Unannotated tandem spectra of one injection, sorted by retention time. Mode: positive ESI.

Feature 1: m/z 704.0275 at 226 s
mass;I [%]
83.0217;10
101.0687;9
198.9223;10
292.9129;8
360.9470;10
370.9368;10
371.4029;7
375.9866;12
402.8671;10
412.9980;10
430.9533;7
447.7550;7
472.1649;9
495.9049;15
513.7604;9
520.7635;8
524.8569;11
548.8951;7
576.6569;9
583.9979;10
595.1066;7
604.8787;6
620.9666;12
637.3427;8
641.9730;8
644.0174;100
645.0269;24
646.1268;10

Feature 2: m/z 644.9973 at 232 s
mass;I [%]
218.8598;63
226.0374;57
230.8338;35
258.8238;39
279.9973;37
302.9044;100
304.9818;51
316.9900;57
392.8440;53
395.1414;43
418.7864;41
426.8083;41
429.0276;63
446.9529;49
453.5015;82
476.8817;41
505.2512;73
516.9467;84
519.1476;53
529.0413;43
540.8178;43
545.0082;41
569.0755;61
582.9851;61
585.9944;45
602.0110;59
645.0023;80

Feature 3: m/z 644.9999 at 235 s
mass;I [%]
258.9199;70
298.9742;84
329.1885;95
386.9766;100
398.9550;79
412.8540;53
448.7226;65
452.8039;46
464.8977;63
470.8058;56
478.0536;86
478.7835;60
485.8021;53
496.9004;58
518.8205;56
522.8701;49
524.8712;93
539.7499;42
540.8058;51
584.8946;40
603.1578;40
619.0381;56
619.9224;44
628.8279;53
642.0102;77
642.9995;74

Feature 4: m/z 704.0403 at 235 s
mass;I [%]
292.9029;9
352.1820;8
374.8752;7
435.8995;7
440.9916;7
457.2121;4
481.0345;9
497.8842;6
524.7079;4
526.2766;6
544.9157;6
564.8230;8
588.7477;9
588.8817;5
621.0198;5
622.9431;10
623.6571;9
641.7068;8
642.8123;7
644.0087;100
644.0692;6
644.7100;4
644.9807;5
646.0057;15
648.8743;7
682.9994;9
697.2858;12
700.3942;6

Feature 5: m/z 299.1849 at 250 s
mass;I [%]
84.0448;8
109.0966;8
230.9588;11
243.1328;7
254.1804;6
265.2072;6
281.2564;7
282.2769;6
299.1816;100

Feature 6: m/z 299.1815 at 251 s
mass;I [%]
81.0681;10
127.1129;6
178.8869;7
192.9108;9
257.0636;10
257.1281;11
265.2094;5
276.9425;9
282.2893;9
299.1807;100

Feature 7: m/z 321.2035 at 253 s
mass;I [%]
252.8852;8
319.2250;5
321.2025;100

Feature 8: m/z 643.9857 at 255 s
mass;I [%]
242.9519;100
285.1445;57
334.2101;78
373.2296;53
385.1007;59
386.0263;65
392.7322;45
399.2580;47
440.2403;35
495.3135;45
512.7987;57
517.5615;67
557.1052;53
565.1946;88
585.2443;41
615.3348;53
617.8892;37
641.3907;65
641.4510;43

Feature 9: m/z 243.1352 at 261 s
mass;I [%]
200.7988;6
214.0139;5
238.0459;9
243.1350;100

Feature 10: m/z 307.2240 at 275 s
mass;I [%]
80.9457;6
93.0707;13
153.0878;4
197.0930;10
284.2015;8
305.2787;7
305.3105;8
307.2266;100

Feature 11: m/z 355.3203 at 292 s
mass;I [%]
77.0059;9
78.9885;7
79.0209;6
80.9497;12
82.9445;11
112.0636;10
113.0619;12
113.0771;10
139.0822;13
180.0728;9
187.0225;13
203.1705;9
207.1844;7
293.2389;6
295.2806;5
311.2785;13
311.8441;5
312.2847;7
313.2942;43
314.2832;11
317.2461;13
331.2556;11
331.3026;100
332.3016;15
333.3163;16
336.1984;12
338.3477;20
353.2820;7

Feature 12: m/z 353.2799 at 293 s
mass;I [%]
78.0015;6
80.9513;7
85.1006;8
89.0398;14
96.0115;8
129.0781;9
131.0891;16
150.9685;10
156.1279;11
224.1541;6
233.1903;6
240.8449;5
241.2263;7
295.2914;13
313.2886;34
327.2257;6
331.2616;11
331.3026;100
332.3043;7
332.3869;6
334.2844;7
349.3061;12
350.3130;9

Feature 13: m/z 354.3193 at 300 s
mass;I [%]
75.0254;10
77.0038;22
82.0748;12
95.0164;8
99.0622;10
115.0566;9
117.0711;9
131.0837;12
135.0786;11
142.1682;9
145.1086;9
147.0839;11
235.2419;9
237.1868;9
259.2121;9
295.2297;11
311.2766;12
313.2922;62
314.2922;10
315.2951;10
330.3244;11
331.3007;100
332.3027;33
333.3033;24
334.3107;9
349.3152;9
350.3088;9
354.3203;35

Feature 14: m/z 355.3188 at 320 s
mass;I [%]
95.0139;8
95.0304;9
111.0663;7
113.0770;15
114.0787;9
127.0957;10
131.0874;13
135.0698;6
139.1513;7
153.1270;9
159.1181;7
161.1022;7
215.1437;6
243.2121;5
251.2684;9
288.8203;6
294.8442;6
307.0402;9
308.8997;11
313.2941;60
319.2928;6
331.2997;100
332.3098;37
333.2967;15
337.2994;7
349.3073;15
353.2678;8
355.3199;25

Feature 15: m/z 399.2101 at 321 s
mass;I [%]
80.9481;10
85.0264;9
107.9663;11
113.9928;13
149.0961;11
184.0744;9
192.8961;8
237.1855;12
255.0847;11
273.8978;9
274.7833;9
299.8995;8
302.8029;9
311.1747;5
351.9846;7
357.9865;14
368.2886;8
379.1725;9
379.3200;6
381.3264;12
384.3316;9
397.3195;8
399.2116;100

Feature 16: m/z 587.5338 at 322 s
mass;I [%]
177.1107;68
184.8879;59
200.9621;64
208.8900;39
239.0043;70
263.1554;77
276.8162;95
277.8639;39
304.2167;82
312.7908;98
317.8913;52
318.8524;75
337.1560;73
345.2377;64
353.2576;82
360.7599;70
360.7906;57
389.8004;48
395.2853;86
418.8653;45
423.6994;48
424.7281;100
523.1816;39
529.1900;57
539.2720;61
585.1627;57
585.1959;50
585.2446;45

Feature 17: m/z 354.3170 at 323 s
mass;I [%]
77.0046;16
95.0166;18
102.0435;5
111.0602;6
111.1105;6
113.1292;8
129.0749;7
131.0869;11
147.0819;14
149.1020;6
157.1037;6
162.1105;6
169.1942;7
184.8865;7
216.9200;5
245.2218;5
275.2300;6
283.2616;6
295.2771;22
297.2752;5
313.2941;53
314.2970;19
331.3031;100
331.6713;5
332.3028;54
349.3260;8
350.3315;8
354.3196;68

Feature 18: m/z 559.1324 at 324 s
mass;I [%]
168.0411;4
184.8881;5
203.1061;5
223.0648;5
224.0645;7
225.0630;6
242.0923;4
277.1431;5
285.0102;5
299.1237;5
301.1732;4
302.2168;4
344.7618;4
355.0627;9
355.1035;5
357.0675;10
374.0990;4
390.7391;5
408.7466;5
443.2618;5
443.9665;5
454.8036;5
470.1370;5
515.6680;5
530.9468;4
551.8691;5
557.3920;9
559.1283;100

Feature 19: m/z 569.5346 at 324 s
mass;I [%]
156.1124;4
209.0673;4
223.9907;5
282.2734;4
300.8073;4
301.3093;5
310.3254;7
311.2776;4
311.3195;4
315.7578;5
317.2423;5
318.2516;10
319.2417;6
327.3276;4
343.2078;4
352.8926;4
368.1762;4
370.9119;5
393.1924;4
509.2898;5
521.5757;5
538.3750;6
548.6311;5
551.5110;4
552.5176;8
553.5216;8
566.5766;11
569.5319;100

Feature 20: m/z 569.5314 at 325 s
mass;I [%]
81.0156;5
97.1011;5
181.0869;5
194.9954;6
203.0369;5
268.7821;5
282.2982;5
284.2634;5
294.0752;5
299.3063;5
310.3103;9
311.3151;13
312.3317;5
313.2746;6
333.2517;9
402.7257;6
467.6617;5
486.3761;6
505.1856;5
509.2852;7
520.1158;5
529.9725;5
548.3912;5
551.5248;16
566.5602;12
567.4302;5
567.6553;5
569.5325;100

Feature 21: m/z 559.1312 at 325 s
mass;I [%]
94.0231;6
98.9066;5
164.9015;4
173.0725;5
216.9212;7
225.0660;4
251.9655;5
258.9299;4
284.8202;6
287.9734;5
301.2041;4
312.3199;5
315.1457;4
335.2142;4
339.1584;4
341.1555;5
357.0659;5
371.0953;4
371.6992;7
373.0938;4
386.7374;4
409.0619;4
410.8347;5
429.7896;4
436.7336;5
517.2687;4
556.2036;4
559.1325;100

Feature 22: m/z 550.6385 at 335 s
mass;I [%]
180.8866;11
247.0485;5
253.1367;6
300.7803;8
301.9710;8
317.0177;6
321.1228;5
353.2689;11
363.2216;9
375.1738;11
382.3016;7
425.8787;11
426.7130;8
471.0248;10
471.8005;10
481.2722;5
486.0097;9
488.3464;7
493.2878;8
506.9503;5
511.0358;7
511.1084;8
511.3037;6
548.2969;6
548.9922;5
550.6304;100

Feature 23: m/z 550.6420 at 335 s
mass;I [%]
125.0904;43
188.0214;32
244.9099;35
269.0303;37
284.2609;32
340.9651;24
345.1477;39
377.2679;23
382.2969;39
405.3159;29
409.7467;27
432.1873;48
437.2787;55
443.9490;35
489.3085;25
509.2862;100
512.9597;27
526.9185;35
529.2859;47
540.9846;32
547.4379;52
548.2947;43

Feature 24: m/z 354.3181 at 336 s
mass;I [%]
89.0436;8
90.9745;6
99.0549;7
101.0119;6
101.0400;8
113.0784;7
117.0728;14
121.0601;8
125.1314;10
127.0749;6
131.0874;21
135.0003;6
135.0826;6
143.0870;7
155.1815;6
213.1584;7
216.9655;6
307.8168;7
313.2910;49
314.2852;9
315.2792;9
330.0134;6
331.3051;100
332.3061;9
332.3466;6
333.3141;7
349.3093;14
354.3187;50

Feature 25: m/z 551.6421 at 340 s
mass;I [%]
171.0986;51
203.9732;57
210.1109;58
240.9968;45
267.1193;49
280.9397;38
314.2711;51
354.2669;75
354.9607;62
370.8057;100
381.1812;42
406.4538;51
424.3194;38
430.1683;66
449.7386;38
467.8731;60
491.3213;43
505.2266;45
511.2768;32
535.5219;57
549.9214;43

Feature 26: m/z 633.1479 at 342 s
mass;I [%]
80.9466;5
223.0622;4
224.0613;4
225.0574;3
244.1711;3
281.0543;5
299.1041;4
302.0672;3
341.0165;3
349.3201;3
356.0718;4
357.0610;2
358.0682;4
359.0517;2
362.0356;2
363.8270;3
371.0731;2
373.1040;10
405.0338;5
430.0825;2
431.0766;3
474.6623;2
515.4976;3
575.0096;2
592.9779;3
617.5143;3
631.5049;3
633.1528;100

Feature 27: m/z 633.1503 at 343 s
mass;I [%]
223.0641;3
225.0669;2
226.0605;2
272.0162;2
272.9588;2
284.9995;2
287.0059;2
299.0657;3
303.0271;2
338.9921;2
341.1500;2
355.0688;5
356.0752;7
357.0621;5
359.0250;2
361.2299;2
362.8127;2
371.0936;5
372.1036;2
373.0979;6
374.0951;2
378.8228;2
437.2009;2
445.1824;2
447.1111;2
522.1387;2
613.2184;2
633.1512;100

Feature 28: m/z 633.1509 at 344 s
mass;I [%]
82.9469;2
151.0442;3
164.0795;2
221.1098;2
223.0647;11
225.0634;4
281.0519;4
299.0618;4
301.8436;3
325.2588;3
331.0667;2
357.0550;3
357.0973;3
358.0702;3
372.0959;9
373.0992;11
374.0873;3
374.1128;3
448.1079;3
463.1584;2
467.1177;3
501.4405;4
548.3486;3
615.1206;2
618.4427;3
631.4066;3
631.4471;3
633.1509;100

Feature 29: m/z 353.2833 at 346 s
mass;I [%]
77.0052;8
89.0429;10
101.0420;10
113.0702;9
117.0749;10
127.0968;9
131.0912;24
147.0840;7
149.0957;13
152.1107;8
153.0262;8
199.9867;12
237.1064;14
252.2733;11
266.1717;11
275.2140;9
295.2762;9
311.1823;12
313.2901;46
314.9231;6
329.2942;6
331.3022;100
332.3042;27
333.3073;25
337.2460;6
348.8007;7
349.3220;11
351.1621;6

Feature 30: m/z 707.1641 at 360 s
mass;I [%]
90.9781;6
138.9037;5
198.9676;5
226.9500;6
247.9429;5
266.8169;5
300.0604;6
302.7480;5
315.1320;7
332.8614;5
334.2362;5
346.7855;7
363.1885;6
371.0987;6
373.0961;5
397.8623;6
401.0555;6
446.1127;9
465.7553;8
575.4893;5
577.7584;5
644.0098;5
687.5377;5
703.5224;5
704.4748;6
705.3020;5
705.3525;6
707.1715;100

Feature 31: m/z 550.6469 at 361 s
mass;I [%]
113.1345;59
132.9842;64
153.0477;63
192.0699;38
193.0491;100
218.9347;72
223.8833;80
280.8303;47
282.2854;92
288.8408;36
298.2121;45
305.2481;36
318.0216;41
342.7466;50
344.7661;48
350.1810;48
355.0630;36
375.1414;50
411.2194;38
428.6798;39
454.9163;50
472.9969;38
493.1768;53
500.4278;41
505.0779;41
513.2602;59
515.4385;61
518.0061;52

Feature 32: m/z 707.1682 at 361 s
mass;I [%]
80.9454;2
120.9689;2
162.9095;2
167.0527;2
224.0709;2
266.2696;2
267.0005;2
267.9967;4
272.8576;2
273.0820;2
299.0606;5
300.0583;2
315.9257;2
355.0681;2
371.0980;5
372.1011;4
381.2981;2
418.7522;2
429.0993;4
437.1891;2
458.8994;2
473.7611;2
501.0490;4
519.4992;2
522.9659;2
540.8267;2
564.6210;2
707.1688;100

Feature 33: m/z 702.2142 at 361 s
mass;I [%]
184.0946;11
224.0596;23
225.0426;11
226.0406;14
259.0968;13
267.0010;19
281.0497;19
285.0063;15
297.0813;31
299.0623;14
316.1349;12
341.0098;11
355.0684;39
357.0693;18
359.0254;25
360.0290;17
371.0975;100
372.1044;21
377.6797;12
400.0087;12
429.0951;36
430.0860;26
433.0786;11
446.1149;21
447.1152;14
517.6649;12
559.5284;21
560.5228;28

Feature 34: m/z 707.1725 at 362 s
mass;I [%]
223.0654;2
254.8043;2
268.9919;3
278.9728;2
284.8073;3
285.0074;2
289.0051;2
305.0116;2
307.2372;3
355.0656;7
355.1142;3
357.0712;6
367.8555;2
370.7905;3
371.1081;4
372.1021;4
373.0987;4
374.0978;2
431.0875;3
447.1082;2
507.6891;2
537.2975;2
588.0982;3
661.8730;2
665.3124;2
674.9063;2
705.4503;2
707.1691;100

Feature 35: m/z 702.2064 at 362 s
mass;I [%]
171.0624;23
184.8874;30
207.0305;37
223.0673;23
224.0662;38
240.0990;36
244.8680;33
266.9984;39
282.8227;21
297.0789;59
298.0821;21
299.0614;34
300.0624;41
302.0755;34
314.2055;22
341.0147;87
355.0718;100
356.0645;49
357.0664;53
359.0292;34
360.0314;21
371.0583;38
371.0985;84
373.0987;40
429.0892;89
445.1269;43
494.4324;22
681.1237;21

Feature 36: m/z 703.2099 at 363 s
mass;I [%]
95.0574;15
190.9040;24
195.2296;15
223.0620;16
226.0542;18
281.0539;34
283.0122;15
285.0208;21
299.0618;29
324.9851;22
355.0671;71
356.0733;31
357.0632;20
359.0305;39
364.7769;15
371.1002;100
372.1002;27
429.0841;30
445.1248;43
446.1150;16
447.1235;20
448.1270;18
493.8360;15
521.1302;16
540.1629;21
559.5222;27
657.3452;17
686.4515;22

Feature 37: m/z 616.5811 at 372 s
mass;I [%]
82.9418;29
171.9957;24
185.8920;24
186.9646;26
196.9709;26
209.9492;21
232.9223;22
239.1127;27
245.9323;40
267.9477;22
284.8156;24
295.2725;25
331.9521;31
349.9610;24
393.9633;46
413.9843;25
447.9275;23
463.6885;25
472.1708;37
477.9854;24
500.7886;31
500.8253;31
539.9095;30
540.0049;100
558.0834;33
559.5294;55
580.1997;23
595.1713;24

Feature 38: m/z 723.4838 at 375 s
mass;I [%]
495.2578;5
551.3273;11
607.3940;5
663.4597;11
664.4571;4
685.4365;100
686.4390;30
687.4396;6

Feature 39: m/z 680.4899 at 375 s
mass;I [%]
148.0444;13
187.8939;11
206.8954;11
216.9152;17
217.0863;10
283.9068;11
335.9497;11
346.9274;11
354.8112;10
383.1428;10
421.7493;10
444.9779;13
494.7012;11
495.2660;30
496.2667;14
551.3245;15
552.3286;23
607.3825;26
608.3961;19
619.4639;10
620.3074;10
622.0360;11
638.9657;10
663.4552;100
664.4611;24
665.4619;14
670.5840;11
678.4042;11

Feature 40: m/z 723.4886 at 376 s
mass;I [%]
495.2664;4
551.3322;7
607.3930;10
608.3953;4
663.4594;14
664.4517;6
665.4547;4
685.4380;100
686.4433;41
687.4366;5

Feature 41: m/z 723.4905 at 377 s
mass;I [%]
495.2694;4
551.3314;5
607.3869;6
663.4537;20
664.4617;6
665.4592;3
685.4344;100
686.4393;36
687.4522;9

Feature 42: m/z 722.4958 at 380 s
mass;I [%]
190.9064;3
293.0967;3
495.2697;5
551.3397;5
552.3315;9
607.4031;4
608.3908;7
663.4525;29
664.4610;12
665.4721;5
685.4373;100
686.4391;28
687.4431;4

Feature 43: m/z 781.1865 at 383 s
mass;I [%]
82.9438;3
124.0870;3
227.0412;3
281.0502;4
284.9096;2
285.0034;3
297.0826;4
299.0616;7
355.0664;4
356.0787;5
357.0702;7
371.1061;11
373.0955;5
402.9252;4
429.0809;4
430.0928;4
431.0867;4
432.0966;3
447.1222;3
448.1314;3
449.7371;4
453.1713;3
492.9915;2
505.0985;4
539.8446;3
607.3926;3
737.7811;3
781.1901;100

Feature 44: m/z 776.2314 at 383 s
mass;I [%]
111.0980;12
143.0469;18
223.0628;46
226.0496;16
266.9986;18
281.0504;17
283.0416;19
297.0793;15
298.1073;17
299.0656;66
300.0587;24
355.0698;54
356.0641;20
357.0604;22
359.0209;14
361.0217;16
371.1038;100
372.1021;46
373.0962;35
429.0890;15
430.0871;24
445.1210;27
446.1242;32
475.7769;13
503.1010;19
519.1350;29
606.7173;12
727.1779;16

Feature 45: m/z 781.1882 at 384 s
mass;I [%]
149.0498;3
151.1084;3
184.8891;3
218.9229;3
223.0620;4
226.9452;3
269.9938;3
297.0790;3
299.0674;5
322.8174;4
355.0710;8
356.0571;4
358.0687;4
362.9802;4
371.0933;3
372.0971;4
372.1362;3
373.0876;4
393.8220;3
423.7578;3
432.0818;4
505.1070;6
506.0950;3
614.9636;3
621.4413;3
732.6509;3
777.5092;4
781.1893;100

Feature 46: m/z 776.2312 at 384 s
mass;I [%]
107.9616;16
136.0503;16
223.0646;20
225.8864;18
242.8423;19
281.0484;17
285.0083;19
298.0817;22
299.0624;36
320.8641;22
326.9564;16
352.9077;16
355.0728;75
356.0744;47
359.0463;20
371.1038;100
372.0952;27
374.1141;17
415.0460;18
429.0902;41
445.1157;92
497.7297;20
537.1558;17
548.1336;17
622.3141;19
739.6894;17
751.9930;18
772.9930;25

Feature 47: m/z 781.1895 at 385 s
mass;I [%]
90.9777;3
116.1097;4
175.0327;3
180.8951;4
206.8982;3
224.0643;3
225.0451;6
280.8882;5
291.8629;4
298.0926;5
300.0702;3
342.0206;6
353.2638;3
355.0753;7
359.0285;4
360.0253;7
365.1827;5
372.0956;11
373.0946;12
374.0926;3
445.8295;3
499.9643;3
508.7527;4
609.3473;4
663.4576;7
712.9794;4
777.5699;3
781.1885;100

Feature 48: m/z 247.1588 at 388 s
mass;I [%]
80.9476;20
124.0858;100
125.0904;16
140.9574;6
148.0831;8
162.9091;6
165.1091;5
174.9101;4
189.0826;5
204.8497;6
206.1200;6

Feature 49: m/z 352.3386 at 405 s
mass;I [%]
75.0294;17
77.0404;21
80.9468;20
85.1008;9
101.0746;15
107.9662;8
126.0233;10
128.0894;13
145.1095;30
175.1492;9
192.8482;9
201.0500;11
216.9220;12
226.9017;11
236.9321;14
240.2245;12
291.1220;11
292.1496;9
295.1562;11
303.3092;12
306.6945;13
309.0321;13
309.2934;9
329.3214;100
330.3326;10
331.3177;17
348.3510;10
352.3358;38

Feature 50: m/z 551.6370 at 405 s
mass;I [%]
80.9470;31
135.0002;13
140.9163;11
204.9218;6
208.9109;11
217.0827;8
219.1274;11
221.2581;8
240.9044;8
250.8687;13
258.8206;9
263.1872;6
296.8620;8
298.3510;8
299.3624;15
311.3200;12
313.0343;9
316.8317;10
323.1414;7
343.0736;10
380.9897;14
383.1647;8
487.8010;13
490.7626;7
521.8459;11
524.9049;9
549.9875;9
551.6312;100

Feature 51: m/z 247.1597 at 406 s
mass;I [%]
80.9480;11
107.0614;6
124.0859;100
125.0800;6
131.1418;14
148.0869;10
158.9816;5
189.1106;5
206.1395;9
219.8784;8
230.1333;5

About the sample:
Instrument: maXis
Run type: blank
Dataset: DrugMetabolism
